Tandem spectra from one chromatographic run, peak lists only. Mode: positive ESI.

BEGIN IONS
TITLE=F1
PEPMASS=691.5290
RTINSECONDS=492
97.100 62
123.114 105
184.076 187
208.990 56
210.989 70
211.096 59
215.018 58
221.002 86
221.202 72
223.028 101
233.040 93
239.236 306
240.237 120
241.022 198
243.016 75
257.251 91
262.984 57
313.275 381
329.178 88
331.180 71
350.198 55
359.237 74
385.203 92
387.202 306
388.208 81
403.225 60
405.217 339
406.216 81
407.218 66
458.243 76
461.239 209
462.247 71
463.245 64
479.246 212
481.235 160
691.530 999
END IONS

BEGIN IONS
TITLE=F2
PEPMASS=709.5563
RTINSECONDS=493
353.266 999
354.271 237
379.282 787
380.285 173
END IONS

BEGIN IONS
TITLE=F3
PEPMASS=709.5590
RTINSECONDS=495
184.072 149
353.267 999
354.265 79
379.280 790
380.283 125
381.290 49
END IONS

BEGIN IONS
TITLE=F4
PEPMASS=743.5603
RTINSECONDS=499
121.099 41
124.999 50
135.123 82
148.123 45
163.154 41
184.074 999
231.020 41
245.035 70
247.022 101
247.241 112
265.253 404
266.256 129
273.068 42
339.292 133
340.296 57
355.192 91
380.280 64
411.217 45
413.222 477
414.222 131
415.214 139
416.221 76
603.534 44
604.550 49
END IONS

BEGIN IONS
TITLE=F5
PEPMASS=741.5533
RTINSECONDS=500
184.071 108
247.238 147
265.252 624
266.255 101
283.272 63
339.290 355
340.296 61
357.299 202
379.283 633
380.286 999
381.288 883
382.294 295
383.295 53
383.759 68
385.263 182
385.762 82
386.260 118
386.761 60
411.216 93
412.222 57
413.219 755
414.221 157
415.213 316
416.226 93
417.214 60
439.327 44
603.536 53
END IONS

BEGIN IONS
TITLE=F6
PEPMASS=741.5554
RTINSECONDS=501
149.130 72
153.124 44
177.156 51
184.069 77
231.012 48
247.240 174
265.249 506
266.251 176
283.259 76
339.286 228
340.298 54
357.296 119
358.301 51
379.278 756
380.282 999
381.286 763
382.288 239
385.262 255
385.755 90
386.268 57
411.223 119
413.220 631
414.223 176
415.164 42
415.214 267
416.222 68
439.316 79
END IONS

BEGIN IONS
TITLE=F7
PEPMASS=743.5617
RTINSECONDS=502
184.072 999
213.043 57
223.102 44
237.118 58
245.028 55
247.235 56
265.254 92
279.090 44
289.078 65
323.126 44
337.285 43
339.285 86
340.306 57
366.247 48
413.196 44
413.222 93
414.219 45
415.211 133
503.344 48
603.532 108
743.558 297
END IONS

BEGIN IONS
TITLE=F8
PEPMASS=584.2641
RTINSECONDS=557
106.069 52
107.088 41
109.097 43
144.103 50
172.108 43
211.088 66
213.103 72
241.127 48
269.092 82
271.152 105
286.121 154
286.141 213
297.128 72
299.138 999
300.136 120
569.151 43
END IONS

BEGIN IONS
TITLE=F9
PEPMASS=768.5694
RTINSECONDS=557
130.075 65
183.044 86
184.073 999
185.078 114
196.006 53
197.009 53
337.251 61
337.325 54
341.300 61
625.522 57
627.539 167
629.532 57
END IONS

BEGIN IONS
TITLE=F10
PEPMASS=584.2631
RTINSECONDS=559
211.093 44
213.106 42
227.110 82
228.117 48
271.102 67
271.137 44
285.117 42
286.128 303
287.130 86
299.142 999
300.141 162
END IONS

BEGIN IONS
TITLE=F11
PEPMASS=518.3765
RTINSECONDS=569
249.069 163
305.080 67
305.132 434
306.139 61
361.190 999
362.201 175
363.193 53
417.184 47
417.252 299
473.322 172
474.314 48
END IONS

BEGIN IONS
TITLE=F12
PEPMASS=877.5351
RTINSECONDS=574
118.080 50
121.110 61
184.074 131
265.990 70
268.004 555
269.008 133
281.981 69
283.998 999
285.004 109
286.008 98
305.978 205
312.000 47
322.014 174
324.998 70
478.326 47
506.233 114
533.241 53
562.305 61
577.509 198
578.251 121
578.521 135
END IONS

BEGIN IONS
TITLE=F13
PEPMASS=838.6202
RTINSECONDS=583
184.073 999
185.074 139
651.536 118
652.529 46
655.561 40
656.562 42
END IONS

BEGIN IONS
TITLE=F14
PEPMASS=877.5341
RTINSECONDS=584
104.104 51
184.070 148
268.006 205
269.013 109
283.997 999
285.000 158
286.012 74
305.981 96
322.016 180
575.501 73
576.497 48
577.523 122
578.524 45
579.517 72
580.556 46
586.256 54
592.263 50
603.554 45
795.451 45
824.463 46
842.499 44
END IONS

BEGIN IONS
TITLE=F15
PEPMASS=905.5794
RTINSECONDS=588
104.105 55
164.010 63
184.071 312
188.094 102
248.059 52
250.039 56
267.998 272
269.003 93
271.238 53
282.007 81
282.988 55
283.020 67
283.996 999
284.994 193
286.003 62
286.075 106
304.089 63
305.978 401
313.264 57
322.014 241
364.165 54
534.261 54
563.251 60
577.517 81
578.253 66
578.513 107
599.502 201
600.512 126
601.509 79
603.534 103
606.307 53
627.540 143
630.552 78
649.495 52
868.498 60
868.552 62
END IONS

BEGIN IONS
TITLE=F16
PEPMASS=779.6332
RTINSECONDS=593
98.982 65
146.982 300
175.115 62
184.072 999
185.134 57
264.271 71
278.824 60
284.021 64
340.361 60
355.271 86
462.287 68
467.274 58
502.257 113
544.862 55
548.535 71
554.505 146
572.516 205
573.531 63
599.501 63
END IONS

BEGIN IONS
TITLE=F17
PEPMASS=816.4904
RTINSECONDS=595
107.086 54
173.092 42
184.012 42
184.069 999
185.073 53
341.301 140
462.252 40
627.521 111
628.536 88
629.545 56
END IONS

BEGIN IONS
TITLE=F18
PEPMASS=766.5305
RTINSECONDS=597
91.051 52
97.064 54
102.105 53
107.080 43
109.100 71
119.087 72
122.107 51
137.141 52
149.090 48
184.073 999
185.076 274
186.079 96
187.073 53
204.182 59
206.099 54
338.291 44
471.343 44
623.494 123
624.500 60
625.504 92
762.572 54
END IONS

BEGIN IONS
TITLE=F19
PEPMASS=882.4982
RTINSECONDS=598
99.079 46
117.066 43
135.121 50
141.063 47
171.120 41
184.074 159
213.111 46
268.000 139
281.999 46
283.965 52
284.000 239
285.001 140
290.994 43
303.973 52
305.979 999
306.985 71
322.010 61
323.039 41
551.503 66
575.521 46
578.535 109
882.496 150
END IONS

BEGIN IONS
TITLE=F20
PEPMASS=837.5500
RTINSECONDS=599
93.073 48
95.085 56
98.979 54
133.103 51
155.102 53
184.077 999
185.060 58
185.091 47
201.177 60
208.002 155
233.982 42
249.263 45
268.010 79
282.973 51
283.995 64
313.272 41
313.293 41
322.011 54
338.286 42
385.282 46
575.506 56
578.498 48
651.549 122
652.560 73
653.556 58
835.595 48
END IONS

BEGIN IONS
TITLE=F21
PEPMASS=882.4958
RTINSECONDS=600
133.104 44
135.116 58
183.032 44
184.074 292
206.099 68
217.105 54
239.235 46
261.263 45
268.000 149
269.003 44
270.003 100
279.257 45
281.979 77
283.997 280
284.998 160
285.992 64
304.038 50
305.982 999
306.971 76
307.982 103
341.309 43
395.116 56
421.281 45
482.277 56
575.507 105
576.508 110
578.522 149
579.537 70
583.479 66
603.536 58
625.514 66
694.450 43
880.516 57
882.488 259
END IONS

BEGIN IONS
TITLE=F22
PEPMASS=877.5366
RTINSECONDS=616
109.017 54
184.071 346
220.034 65
239.230 55
264.261 67
268.002 731
268.053 54
269.003 68
281.173 68
281.980 59
283.998 999
284.996 89
321.988 54
322.014 156
339.273 52
345.059 52
449.956 52
525.248 75
561.513 50
575.525 146
576.516 116
577.521 377
578.235 105
578.509 73
842.575 56
860.514 57
END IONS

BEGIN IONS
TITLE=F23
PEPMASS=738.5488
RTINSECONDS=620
145.983 55
167.052 70
184.073 884
185.078 121
266.103 43
549.104 48
738.550 999
END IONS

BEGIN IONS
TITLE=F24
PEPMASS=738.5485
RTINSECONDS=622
104.111 22
149.046 32
184.035 40
184.073 519
185.032 27
185.076 61
186.078 40
324.984 24
429.094 24
451.331 22
469.358 31
554.487 23
597.492 31
735.562 29
738.551 999
END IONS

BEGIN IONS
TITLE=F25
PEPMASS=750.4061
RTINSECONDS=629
107.087 43
184.071 168
361.273 73
709.296 44
709.377 999
710.305 52
710.396 431
711.374 650
712.382 178
713.384 62
END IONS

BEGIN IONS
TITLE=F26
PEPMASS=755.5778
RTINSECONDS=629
121.102 41
184.031 42
184.073 999
252.274 44
337.253 45
613.557 135
614.554 81
711.382 469
712.378 199
713.389 86
END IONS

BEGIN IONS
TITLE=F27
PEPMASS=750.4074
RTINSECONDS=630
148.997 40
613.548 56
709.297 42
709.380 999
710.386 401
711.384 619
712.389 157
END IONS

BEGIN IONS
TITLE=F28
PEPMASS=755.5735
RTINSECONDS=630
86.097 80
137.066 54
146.984 105
156.097 56
174.998 55
183.209 53
184.073 999
201.168 57
327.119 53
330.262 52
339.298 65
370.358 57
613.555 276
614.519 52
615.564 75
710.388 58
711.384 700
712.386 300
713.391 110
714.414 72
END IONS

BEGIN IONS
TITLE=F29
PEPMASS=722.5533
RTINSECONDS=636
148.976 50
148.990 63
184.075 97
185.136 49
313.273 60
575.510 48
576.520 49
597.495 54
722.557 999
END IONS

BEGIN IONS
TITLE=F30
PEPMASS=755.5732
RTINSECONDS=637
184.073 391
710.383 76
711.385 999
712.381 636
713.388 220
END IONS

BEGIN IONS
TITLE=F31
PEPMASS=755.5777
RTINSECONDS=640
184.072 328
710.383 80
711.378 999
712.380 535
713.375 126
714.386 40
END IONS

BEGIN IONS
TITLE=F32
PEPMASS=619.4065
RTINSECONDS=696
186.959 374
393.971 385
415.975 391
478.003 999
540.014 787
540.997 502
558.013 329
END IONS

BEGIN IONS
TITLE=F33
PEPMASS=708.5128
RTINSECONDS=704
311.257 47
439.206 135
495.219 41
495.265 746
496.266 241
497.291 41
551.329 964
552.334 316
553.335 53
607.389 999
608.400 262
609.399 50
610.395 64
639.493 40
663.394 129
663.454 584
664.453 312
665.459 41
END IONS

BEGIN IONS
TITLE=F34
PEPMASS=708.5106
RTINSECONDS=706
439.200 111
440.207 42
495.263 781
496.264 207
497.276 54
551.326 999
552.329 357
553.333 61
607.389 790
608.393 352
609.397 82
663.453 382
664.449 178
END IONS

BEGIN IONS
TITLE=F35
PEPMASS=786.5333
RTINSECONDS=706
122.099 70
124.087 999
125.083 103
146.981 93
184.073 655
495.263 111
551.335 162
552.340 50
607.393 197
608.397 131
609.398 82
663.456 147
664.459 80
665.453 41
END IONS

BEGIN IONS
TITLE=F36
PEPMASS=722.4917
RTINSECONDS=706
363.137 67
439.149 61
439.212 71
440.209 85
495.269 475
496.275 187
497.268 69
551.241 50
551.272 68
551.330 998
552.334 370
553.333 52
553.364 70
607.393 951
608.395 401
609.405 54
639.499 338
640.501 135
641.512 82
663.452 711
664.463 189
665.483 83
685.432 999
686.437 55
END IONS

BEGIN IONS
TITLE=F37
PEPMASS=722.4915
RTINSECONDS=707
149.000 64
151.135 42
439.205 72
440.201 48
495.215 114
495.265 817
496.269 310
551.326 999
552.331 312
597.490 61
607.396 978
608.322 41
608.398 352
609.391 123
639.497 168
640.503 115
663.456 521
664.451 179
665.498 72
685.434 891
686.432 69
END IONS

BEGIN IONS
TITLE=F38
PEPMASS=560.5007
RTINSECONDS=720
560.498 999
END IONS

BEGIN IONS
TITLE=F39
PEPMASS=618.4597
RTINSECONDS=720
331.866 42
560.438 72
560.507 999
561.506 410
562.510 115
END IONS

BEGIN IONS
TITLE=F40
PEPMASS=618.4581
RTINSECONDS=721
80.949 56
477.997 75
560.498 999
561.499 320
562.505 76
END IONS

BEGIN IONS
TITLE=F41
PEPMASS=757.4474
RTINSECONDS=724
80.948 50
146.981 88
184.072 999
216.911 46
264.271 66
521.501 54
560.509 262
561.499 142
END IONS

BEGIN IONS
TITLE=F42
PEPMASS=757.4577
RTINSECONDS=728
86.099 54
146.980 83
184.072 999
185.077 118
237.229 47
264.273 85
560.498 145
561.498 85
END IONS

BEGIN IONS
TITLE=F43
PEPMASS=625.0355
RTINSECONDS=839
477.988 58
540.007 136
558.012 46
622.029 999
623.032 284
END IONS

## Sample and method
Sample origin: Mus musculus
MS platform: maXis
Health: healthy
Material: gall bladder
Method: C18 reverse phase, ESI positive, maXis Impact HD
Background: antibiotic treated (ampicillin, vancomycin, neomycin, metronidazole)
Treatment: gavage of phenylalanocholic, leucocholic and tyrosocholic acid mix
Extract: methanol-water (7:3)
Study: Antibiotic Mice All Tissue
Tags: Antibiotics, Bile Acids, Mice tissue
Accession: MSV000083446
